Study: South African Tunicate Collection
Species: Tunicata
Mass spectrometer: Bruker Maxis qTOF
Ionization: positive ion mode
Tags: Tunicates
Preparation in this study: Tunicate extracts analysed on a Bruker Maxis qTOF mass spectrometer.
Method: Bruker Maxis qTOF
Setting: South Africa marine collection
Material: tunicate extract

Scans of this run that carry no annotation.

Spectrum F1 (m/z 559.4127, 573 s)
{"mzs": [559.415,557.397,521.253,357.064,336.274,321.273,317.184,307.260,297.227,297.094,290.178,251.239,184.071], "intensities": [100,4,3,2,4,2,4,5,3,3,3,3,4]}

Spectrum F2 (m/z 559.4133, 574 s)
{"mzs": [559.419,440.858,398.360,373.105,350.337,311.257,301.055,291.109,266.247,223.061,205.094,184.068,175.116,104.107], "intensities": [100,2,2,3,3,3,2,2,2,2,2,5,2,3]}

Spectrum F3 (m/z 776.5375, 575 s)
{"mzs": [776.539,774.604,592.586,591.570,589.551,518.348,464.300,463.292,366.145,337.112,285.186,231.105,185.077,184.073], "intensities": [26,10,5,6,6,6,6,8,5,6,6,5,11,100]}

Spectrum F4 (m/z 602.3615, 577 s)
{"mzs": [602.364,542.349,490.231,482.318,430.219,370.200,292.151,274.143,256.139,247.144,246.150,228.140,200.146,184.073], "intensities": [100,9,5,10,7,9,6,10,7,6,9,14,6,6]}

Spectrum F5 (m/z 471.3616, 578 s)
{"mzs": [471.364,469.357,469.305,454.290,352.673,348.235,266.258,265.247,239.177,237.230,223.206,222.091,179.086,143.103], "intensities": [100,7,6,5,6,8,5,6,7,7,9,6,6,6]}

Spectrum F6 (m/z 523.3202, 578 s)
{"mzs": [523.322,521.310,355.212,273.220,265.122,264.124,247.157,225.075,218.118,197.082,189.054,179.070,161.060,151.075], "intensities": [49,26,14,11,11,24,13,100,12,15,19,31,17,17]}

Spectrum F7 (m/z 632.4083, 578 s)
{"mzs": [632.412,630.397,575.355,520.284,463.232,460.272,403.214,352.117,333.178,269.099,251.093,233.082,205.087,184.070], "intensities": [100,25,34,26,25,29,31,20,19,28,42,33,33,21]}

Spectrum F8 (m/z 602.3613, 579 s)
{"mzs": [602.364,542.347,490.239,482.326,430.215,370.201,325.218,292.154,275.136,274.144,256.135,246.148,228.136,201.128], "intensities": [100,19,13,16,23,19,12,24,11,20,19,32,35,17]}

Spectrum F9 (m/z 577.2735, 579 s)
{"mzs": [577.276,574.439,521.393,483.399,451.291,409.268,373.195,325.264,325.213,311.258,302.147,287.227,203.073,184.074], "intensities": [100,8,14,10,8,11,9,10,10,10,8,10,13,13]}

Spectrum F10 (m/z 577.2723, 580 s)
{"mzs": [577.276,575.366,521.385,521.214,381.282,373.206,367.220,311.258,302.141,297.232,292.154,245.079,205.078,184.072], "intensities": [100,7,11,9,8,8,7,7,6,6,7,7,6,11]}

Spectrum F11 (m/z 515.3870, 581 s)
{"mzs": [515.390,513.370,455.451,422.165,318.000,266.141,257.252,241.175,239.235,211.068,179.115,179.033,165.161,133.083], "intensities": [100,10,7,7,7,7,17,6,11,7,10,6,7,7]}

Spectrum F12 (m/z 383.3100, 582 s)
{"mzs": [383.313,381.287,367.227,323.251,302.289,221.190,187.112,184.072,134.120,129.072,107.049,80.088], "intensities": [100,14,8,5,7,5,6,5,7,11,7,7]}

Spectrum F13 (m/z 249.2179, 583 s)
{"mzs": [247.201,181.163,159.104,138.096,136.087,135.118,125.093,123.119,123.082,122.093,121.100,119.089,109.101,108.149], "intensities": [57,45,66,67,66,62,61,45,65,52,48,100,42,54]}

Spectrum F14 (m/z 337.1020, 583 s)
{"mzs": [337.106,335.293,335.251,335.180,334.318,321.309,317.273,307.234,299.230,298.223,293.172,249.149,233.231], "intensities": [100,12,13,11,6,6,4,6,8,5,5,4,5]}

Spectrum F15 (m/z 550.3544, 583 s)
{"mzs": [548.426,490.354,453.391,401.352,378.207,377.192,325.212,322.170,311.251,274.742,225.076,203.148,190.128,184.072], "intensities": [40,43,36,36,43,44,42,100,48,36,55,38,43,61]}

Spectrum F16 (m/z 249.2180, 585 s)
{"mzs": [247.206,247.123,233.223,231.206,193.123,164.127,155.051,133.098,123.080,109.100,93.072], "intensities": [100,48,53,53,72,56,75,59,72,66,82]}

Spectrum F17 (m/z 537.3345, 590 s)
{"mzs": [537.340,535.473,535.322,426.205,287.158,276.124,254.143,251.241,239.098,213.079,208.139,195.066,165.054,149.060], "intensities": [100,7,43,7,8,13,10,17,7,9,10,15,12,10]}

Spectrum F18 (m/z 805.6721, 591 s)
{"mzs": [805.677,803.651,801.485,787.558,632.348,621.637,613.785,336.801,251.100,186.075,185.075,184.074,168.079,150.067], "intensities": [30,10,7,8,7,7,7,8,8,7,8,100,44,7]}

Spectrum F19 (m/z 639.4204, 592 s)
{"mzs": [639.424,637.407,636.403,584.386,472.269,320.152,303.140,262.181,236.095,220.180,219.175,184.074,159.080,146.948], "intensities": [27,8,7,10,6,6,14,5,5,13,100,21,5,6]}

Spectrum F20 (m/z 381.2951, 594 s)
{"mzs": [381.298,379.260,365.339,344.303,210.152,184.074,171.112,153.087], "intensities": [100,5,4,4,4,5,4,3]}

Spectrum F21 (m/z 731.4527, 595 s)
{"mzs": [731.458,671.458,671.425,670.423,611.418,610.402,589.558,560.322,559.305,558.307,498.279,489.319,267.123,184.074], "intensities": [100,27,30,69,26,21,44,24,26,41,29,26,32,93]}

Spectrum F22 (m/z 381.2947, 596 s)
{"mzs": [381.297,379.255,363.337,363.293,338.340,184.077,160.116,131.006,98.984], "intensities": [100,8,5,7,10,5,7,11,6]}

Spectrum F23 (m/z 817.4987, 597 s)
{"mzs": [817.501,815.647,800.600,757.481,756.480,584.321,563.418,482.282,358.054,186.080,185.078,184.073,168.082,125.002], "intensities": [14,7,4,6,4,4,4,4,3,4,8,100,5,4]}

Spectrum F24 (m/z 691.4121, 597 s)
{"mzs": [691.420,689.519,689.479,664.477,514.322,496.466,385.240,381.294,337.101,334.163,333.169,279.126,272.150,184.074], "intensities": [100,6,5,5,5,7,6,9,6,7,15,7,5,40]}

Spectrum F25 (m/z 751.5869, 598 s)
{"mzs": [751.597,749.545,749.446,709.447,686.468,581.418,563.541,467.308,397.944,392.290,385.236,185.073,184.073,166.062], "intensities": [25,12,14,7,12,7,8,9,8,8,15,8,100,9]}

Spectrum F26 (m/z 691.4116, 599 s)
{"mzs": [691.418,664.495,514.488,496.463,385.237,382.295,353.271,333.171,251.090,202.120,194.999,184.074,152.874,123.082], "intensities": [100,3,7,3,4,3,3,8,3,3,3,28,3,3]}

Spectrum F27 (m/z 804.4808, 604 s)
{"mzs": [804.485,802.646,802.563,801.496,684.461,551.362,495.323,378.192,360.186,333.187,185.083,184.074,168.078,147.109], "intensities": [37,13,9,11,9,8,8,9,9,10,10,100,31,8]}

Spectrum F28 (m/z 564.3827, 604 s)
{"mzs": [564.386,505.366,504.370,482.381,452.270,392.238,370.257,287.108,283.113,280.119,258.134,249.253,238.069,139.083], "intensities": [100,7,11,15,9,16,20,6,7,9,58,7,11,7]}

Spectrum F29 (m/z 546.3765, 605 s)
{"mzs": [546.376,544.365,543.416,489.319,377.190,355.210,281.140,225.075,207.065,189.055,185.081,183.065,179.073,161.062], "intensities": [39,23,29,33,32,18,24,100,68,23,31,17,42,40]}

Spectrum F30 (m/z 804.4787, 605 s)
{"mzs": [804.486,802.627,802.481,801.477,800.614,800.509,744.459,619.604,360.163,314.173,217.175,185.079,184.074,168.078], "intensities": [24,6,9,6,7,5,6,9,5,8,6,12,100,21]}

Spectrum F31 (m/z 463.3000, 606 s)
{"mzs": [463.303,461.500,461.329,451.846,352.189,331.162,184.087,173.078,165.056,164.145,98.982], "intensities": [100,3,4,5,4,3,3,3,4,5,5]}

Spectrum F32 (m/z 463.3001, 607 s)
{"mzs": [463.305,461.382,461.297,460.328,442.665,412.711,352.186,351.182,257.122,209.188,182.056,141.052,107.086], "intensities": [100,1,1,1,2,2,2,3,1,2,1,2,2]}

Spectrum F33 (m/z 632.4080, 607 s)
{"mzs": [632.415,630.400,629.419,572.393,520.283,460.267,308.149,293.172,266.141,262.142,251.091,244.134,233.084,205.085], "intensities": [100,28,10,13,8,12,12,17,10,7,14,8,7,10]}

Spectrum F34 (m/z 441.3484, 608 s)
{"mzs": [441.350,439.345,311.186,256.127,255.124,199.061,182.056,181.050,157.053,153.056,141.054,135.045,113.064,109.064], "intensities": [31,12,14,22,50,43,14,100,23,25,29,15,13,40]}

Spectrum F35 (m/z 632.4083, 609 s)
{"mzs": [632.410,630.396,629.420,573.396,572.390,569.441,520.289,460.267,308.148,293.171,290.139,269.101,267.140,251.091], "intensities": [100,20,10,22,33,11,13,16,11,13,13,11,12,15]}

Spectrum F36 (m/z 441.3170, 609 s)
{"mzs": [439.359,312.182,311.187,255.123,200.062,199.060,182.053,181.050,153.053,141.056,137.057,125.059,109.065,97.065], "intensities": [12,9,18,60,15,27,11,100,44,15,8,15,32,14]}

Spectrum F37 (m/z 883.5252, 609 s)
{"mzs": [883.527,881.563,880.556,879.575,825.562,821.596,551.354,550.336,549.347,463.311,220.181,185.076,184.071,179.094], "intensities": [100,15,9,11,8,8,8,9,10,6,8,6,48,7]}

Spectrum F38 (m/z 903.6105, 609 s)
{"mzs": [900.615,900.545,860.525,591.384,545.361,465.313,464.307,463.302,453.280,416.208,351.176,291.733,199.103,184.072], "intensities": [2,3,2,3,3,16,37,100,2,3,6,2,2,9]}

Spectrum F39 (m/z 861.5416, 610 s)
{"mzs": [750.436,749.421,731.419,694.366,693.363,549.341,528.302,527.300,472.241,471.238,416.178,415.176,184.075,149.063], "intensities": [23,30,24,18,34,17,45,100,28,95,29,97,63,22]}

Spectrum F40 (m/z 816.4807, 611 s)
{"mzs": [816.489,814.533,812.528,736.515,505.355,465.313,463.300,372.174,354.170,344.185,326.180,314.179,311.174,184.074], "intensities": [37,12,9,12,19,10,17,12,10,10,12,9,9,100]}

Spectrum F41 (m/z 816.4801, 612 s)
{"mzs": [816.486,814.527,757.504,756.471,644.340,505.360,463.302,390.187,362.210,354.167,332.190,326.176,184.074,124.997], "intensities": [71,13,15,19,11,12,11,14,14,19,15,11,100,13]}

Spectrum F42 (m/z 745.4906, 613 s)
{"mzs": [745.496,743.475,741.517,714.515,663.490,563.531,551.377,491.361,379.225,337.163,325.270,323.109,278.149,184.074], "intensities": [92,13,17,13,19,12,12,18,18,15,12,12,12,100]}

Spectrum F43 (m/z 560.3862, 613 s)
{"mzs": [558.372,449.278,448.262,336.147,297.135,257.094,241.070,223.068,197.082,196.065,179.070,153.093,152.079,151.077], "intensities": [81,33,46,47,31,33,40,36,100,34,37,39,39,61]}

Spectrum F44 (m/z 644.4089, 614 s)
{"mzs": [644.412,587.409,586.405,584.393,534.305,474.276,473.270,472.267,320.148,280.153,274.142,262.143,256.135,234.149], "intensities": [100,14,18,34,20,16,14,21,30,20,20,14,16,30]}

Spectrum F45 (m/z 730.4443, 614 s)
{"mzs": [730.446,672.444,671.431,670.425,610.405,498.279,346.162,318.167,306.169,300.159,282.149,260.166,254.156,184.071], "intensities": [100,16,17,20,10,12,25,9,13,15,10,19,9,11]}

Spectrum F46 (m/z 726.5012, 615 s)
{"mzs": [726.510,670.418,664.495,663.495,614.370,610.405,558.304,550.470,476.294,420.237,346.166,300.158,272.165,184.072], "intensities": [100,74,38,39,30,35,39,41,29,43,74,63,35,48]}

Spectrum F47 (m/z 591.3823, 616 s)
{"mzs": [591.382,589.441,589.390,588.411,480.263,479.261,450.424,449.399,370.142,367.128,311.299,305.098,279.096,152.053], "intensities": [100,5,4,6,7,9,5,4,3,6,4,4,4,3]}

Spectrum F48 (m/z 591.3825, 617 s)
{"mzs": [591.384,589.429,589.386,574.516,480.271,479.265,450.410,449.400,367.138,312.306,297.098,236.059,235.104,135.117], "intensities": [100,3,3,3,5,10,4,5,9,3,3,4,3,5]}

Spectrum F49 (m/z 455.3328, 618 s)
{"mzs": [453.311,284.194,283.190,270.142,195.069,184.078,172.066,171.064,154.058,153.055,139.078,125.060,108.047,86.080], "intensities": [3,10,32,2,4,2,6,30,10,100,3,3,2,3]}

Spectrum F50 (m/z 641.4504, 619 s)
{"mzs": [641.444,639.431,586.412,584.393,477.317,472.269,365.195,340.175,298.168,280.155,278.140,234.149,223.098,216.138], "intensities": [100,28,32,34,47,29,25,40,37,48,30,34,43,29]}

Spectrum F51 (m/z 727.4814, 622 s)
{"mzs": [727.481,725.517,670.418,478.320,477.317,448.192,389.248,388.244,371.164,306.173,288.200,271.190,261.138,258.144], "intensities": [100,14,14,22,50,14,14,43,15,23,24,47,21,15]}

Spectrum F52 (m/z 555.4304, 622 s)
{"mzs": [448.265,391.278,366.260,303.156,255.140,254.139,252.122,236.127,234.112,216.100,208.132,197.082,190.120,163.112], "intensities": [13,12,14,12,11,100,36,39,22,13,27,11,23,13]}

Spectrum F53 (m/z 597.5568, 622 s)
{"mzs": [597.562,594.359,580.553,579.555,366.265,345.279,297.100,295.284,254.136,252.119,236.127,236.057,233.076,218.120], "intensities": [100,10,12,15,16,11,11,13,35,17,11,10,14,11]}

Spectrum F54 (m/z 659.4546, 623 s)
{"mzs": [659.462,547.337,477.317,465.322,418.271,417.276,375.188,353.204,334.127,333.174,333.137,269.151,189.089,184.075], "intensities": [100,17,10,14,9,12,11,18,25,8,10,16,7,11]}

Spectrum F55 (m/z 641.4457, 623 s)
{"mzs": [641.450,578.455,478.315,477.318,452.309,417.293,317.190,298.165,260.126,234.149,223.145,216.138,188.143,153.056], "intensities": [100,13,22,58,15,17,13,13,17,16,17,15,14,16]}

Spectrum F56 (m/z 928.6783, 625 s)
{"mzs": [561.397,560.393,480.335,479.328,478.324,477.321,476.367,475.362,474.358,417.300,365.196,184.073,171.066,153.056], "intensities": [2,3,2,7,27,100,2,4,12,2,3,2,3,3]}

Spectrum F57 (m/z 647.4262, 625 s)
{"mzs": [647.435,645.419,644.414,587.416,586.406,475.284,474.284,472.259,422.191,263.142,262.147,235.145,216.141,189.125], "intensities": [100,66,97,28,75,22,50,21,25,32,30,21,21,23]}

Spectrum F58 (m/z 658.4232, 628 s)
{"mzs": [658.428,599.409,598.408,539.384,486.281,426.260,314.134,310.165,293.159,292.154,274.145,271.188,246.150,228.138], "intensities": [100,5,17,5,12,7,5,6,5,9,13,8,11,6]}

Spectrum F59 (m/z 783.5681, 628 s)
{"mzs": [415.272,414.269,413.266,395.304,394.302,393.298,392.285,391.282,302.146,301.142,279.156,189.015,185.074,184.073], "intensities": [7,38,97,4,21,100,20,42,5,21,5,5,2,9]}

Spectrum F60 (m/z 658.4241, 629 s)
{"mzs": [658.428,598.408,546.301,486.281,426.263,374.157,310.165,292.154,275.146,274.142,256.134,247.144,246.149,228.140], "intensities": [100,9,8,13,5,6,6,14,5,18,6,6,11,9]}

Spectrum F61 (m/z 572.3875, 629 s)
{"mzs": [572.391,512.370,460.266,401.250,400.247,348.145,266.139,249.131,248.129,230.113,220.132,203.130,202.120,182.190], "intensities": [100,7,9,7,14,5,9,6,9,5,8,6,14,15]}

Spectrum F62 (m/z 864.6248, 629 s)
{"mzs": [495.298,479.329,478.322,477.318,476.363,475.357,474.356,473.342,472.337,413.267,365.193,361.200,184.075,149.021], "intensities": [3,5,31,100,3,11,34,4,8,13,7,3,12,4]}

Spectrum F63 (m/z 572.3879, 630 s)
{"mzs": [572.394,512.375,461.273,460.270,401.251,400.247,348.142,288.121,266.140,248.128,230.120,220.134,202.122,175.113], "intensities": [100,5,4,8,5,16,6,6,5,14,4,6,17,4]}

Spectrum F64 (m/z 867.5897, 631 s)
{"mzs": [865.621,864.558,479.361,479.328,478.322,477.319,475.356,474.356,413.267,365.193,341.100,301.143,184.075,171.064], "intensities": [13,7,9,13,52,100,8,15,10,16,5,5,18,6]}

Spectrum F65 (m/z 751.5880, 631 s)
{"mzs": [751.597,749.514,748.554,748.510,563.529,448.237,392.175,369.297,365.133,328.164,301.152,186.079,185.077,184.074], "intensities": [45,5,12,6,6,5,6,7,6,6,5,5,5,100]}

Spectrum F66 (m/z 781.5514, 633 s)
{"mzs": [779.538,779.494,778.506,573.398,572.385,486.353,414.270,413.266,393.292,392.285,391.280,301.140,279.160,184.072], "intensities": [6,8,7,5,13,7,25,100,6,17,90,13,7,10]}

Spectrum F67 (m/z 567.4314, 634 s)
{"mzs": [526.294,512.367,460.267,400.245,379.268,378.262,317.177,288.126,266.139,248.128,240.267,220.135,202.122,175.109], "intensities": [14,14,20,15,20,43,11,16,81,100,13,14,56,20]}

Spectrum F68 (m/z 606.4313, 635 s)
{"mzs": [606.435,604.436,449.401,434.288,364.169,336.180,322.165,276.159,266.142,258.150,235.134,218.127,217.123,190.122], "intensities": [100,16,13,17,8,10,24,19,6,11,16,10,21,9]}

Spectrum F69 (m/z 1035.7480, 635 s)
{"mzs": [579.378,578.389,577.370,575.428,574.414,573.412,572.391,512.372,487.352,486.348,461.280,266.128,248.122,173.129], "intensities": [6,3,7,4,24,55,100,3,6,8,3,3,3,3]}

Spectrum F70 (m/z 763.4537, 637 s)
{"mzs": [763.461,761.499,760.498,759.571,759.511,703.438,591.308,477.310,323.113,283.120,277.104,265.104,219.104,184.073], "intensities": [100,37,46,13,11,14,14,13,21,17,12,23,16,37]}

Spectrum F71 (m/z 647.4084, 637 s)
{"mzs": [645.554,645.429,475.267,410.258,392.279,377.272,307.299,281.139,263.129,235.134,184.070,182.187,179.105,175.124], "intensities": [29,34,42,30,29,29,32,82,36,100,36,29,27,38]}

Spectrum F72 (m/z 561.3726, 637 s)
{"mzs": [561.377,559.522,559.383,449.248,341.158,338.343,298.144,269.111,237.115,235.136,224.061,206.127,137.099,121.107], "intensities": [100,21,13,6,7,7,9,8,8,7,7,7,6,7]}

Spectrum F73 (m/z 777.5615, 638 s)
{"mzs": [777.571,775.562,774.560,774.501,773.578,773.537,591.576,590.562,491.329,413.266,313.121,185.084,184.074,175.135], "intensities": [100,10,10,8,10,8,12,10,8,7,8,7,53,7]}

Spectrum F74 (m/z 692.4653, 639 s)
{"mzs": [692.470,690.519,689.521,633.456,632.451,580.346,520.323,450.284,368.281,284.148,228.087,211.062,200.095,184.075], "intensities": [100,15,22,8,25,8,16,7,5,10,7,6,6,7]}

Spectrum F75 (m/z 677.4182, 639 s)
{"mzs": [677.424,675.468,674.464,617.403,505.273,339.346,338.342,321.316,303.303,297.097,279.087,237.079,235.094,121.099], "intensities": [71,5,6,14,6,31,100,10,6,6,15,5,6,5]}

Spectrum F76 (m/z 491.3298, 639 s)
{"mzs": [491.335,489.518,489.355,473.437,380.222,379.209,347.176], "intensities": [100,4,5,4,3,5,5]}

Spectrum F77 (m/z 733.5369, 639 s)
{"mzs": [733.544,605.389,589.561,505.338,492.302,393.339,383.202,349.664,331.227,244.166,215.161,186.125,184.075,181.050], "intensities": [100,7,7,7,9,6,6,6,7,6,7,6,30,9]}

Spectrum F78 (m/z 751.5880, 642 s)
{"mzs": [751.597,749.573,749.511,748.521,747.504,463.293,417.295,415.270,414.270,413.263,253.066,222.124,185.074,184.074], "intensities": [37,9,10,11,13,7,10,8,10,23,8,7,17,100]}

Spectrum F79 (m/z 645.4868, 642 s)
{"mzs": [645.488,643.612,643.477,642.499,461.489,320.213,320.188,312.327,311.184,308.302,307.297,264.142,237.106,153.122], "intensities": [100,6,6,4,4,6,4,6,5,6,22,5,6,4]}

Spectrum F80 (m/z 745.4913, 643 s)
{"mzs": [745.495,686.477,685.473,663.493,626.459,625.445,492.344,491.343,438.288,380.222,379.220,295.165,249.162,184.072], "intensities": [100,14,26,13,7,11,9,7,7,10,12,11,7,31]}

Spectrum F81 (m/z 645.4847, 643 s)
{"mzs": [645.491,642.463,642.406,591.385,535.317,477.339,362.166,312.328,312.263,308.305,307.299,305.285,277.186,117.072], "intensities": [100,6,11,6,5,4,4,9,6,6,18,7,6,6]}

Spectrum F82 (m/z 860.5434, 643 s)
{"mzs": [860.549,858.533,857.617,800.524,798.509,591.387,418.192,390.199,378.194,342.170,332.185,314.175,257.117,184.072], "intensities": [87,100,16,19,23,14,17,11,22,14,14,20,20,16]}

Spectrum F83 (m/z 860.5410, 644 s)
{"mzs": [860.545,858.532,801.531,800.521,799.516,798.510,378.190,372.184,361.179,360.179,332.189,326.178,321.133,184.072], "intensities": [100,51,15,23,10,11,23,10,12,22,15,10,11,32]}

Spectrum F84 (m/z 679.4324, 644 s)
{"mzs": [679.437,677.493,677.421,617.396,280.089,279.087,261.074,251.092,240.091,239.091,237.073,233.081,221.081,193.087], "intensities": [100,74,94,17,11,19,11,17,11,33,20,18,17,26]}

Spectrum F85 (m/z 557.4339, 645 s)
{"mzs": [557.435,555.555,555.424,555.372,554.546,554.282,400.309,399.307,391.282,311.289,284.267,283.260,270.282], "intensities": [100,4,6,8,5,5,3,6,4,5,7,3,6]}

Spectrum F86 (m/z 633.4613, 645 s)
{"mzs": [633.466,631.429,630.456,612.626,577.457,521.318,465.332,409.173,364.259,352.173,251.135,235.156,199.134,142.056], "intensities": [100,9,7,7,13,10,9,8,7,6,11,6,9,11]}

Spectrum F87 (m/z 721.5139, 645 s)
{"mzs": [721.520,719.467,719.409,718.556,718.459,717.573,663.518,661.446,377.330,236.153,221.141,185.080,184.073,133.092], "intensities": [100,55,8,12,11,12,8,10,8,8,7,11,62,7]}

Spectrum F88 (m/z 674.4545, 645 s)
{"mzs": [674.458,672.541,672.440,671.458,617.409,561.346,335.222,294.133,279.087,261.072,239.093,237.077,233.081,221.080], "intensities": [100,20,54,29,26,20,29,19,59,20,27,30,26,30]}

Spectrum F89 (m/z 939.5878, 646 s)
{"mzs": [939.593,936.726,936.642,935.663,935.619,750.422,661.392,529.296,528.301,527.296,472.244,416.175,415.178,219.172], "intensities": [100,2,3,2,2,2,2,3,4,2,2,2,2,2]}

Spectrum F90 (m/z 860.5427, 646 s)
{"mzs": [860.549,858.537,800.529,749.427,693.361,528.306,527.301,471.240,415.175,378.193,360.181,332.184,321.132,184.076], "intensities": [100,29,22,14,14,10,30,20,21,10,14,12,12,10]}

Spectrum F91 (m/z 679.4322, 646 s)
{"mzs": [679.436,677.581,677.494,677.424,676.472,279.089,239.091,237.077,233.086,221.077,194.088,193.087,175.078,165.089], "intensities": [51,6,100,45,15,14,29,12,7,6,6,17,6,7]}
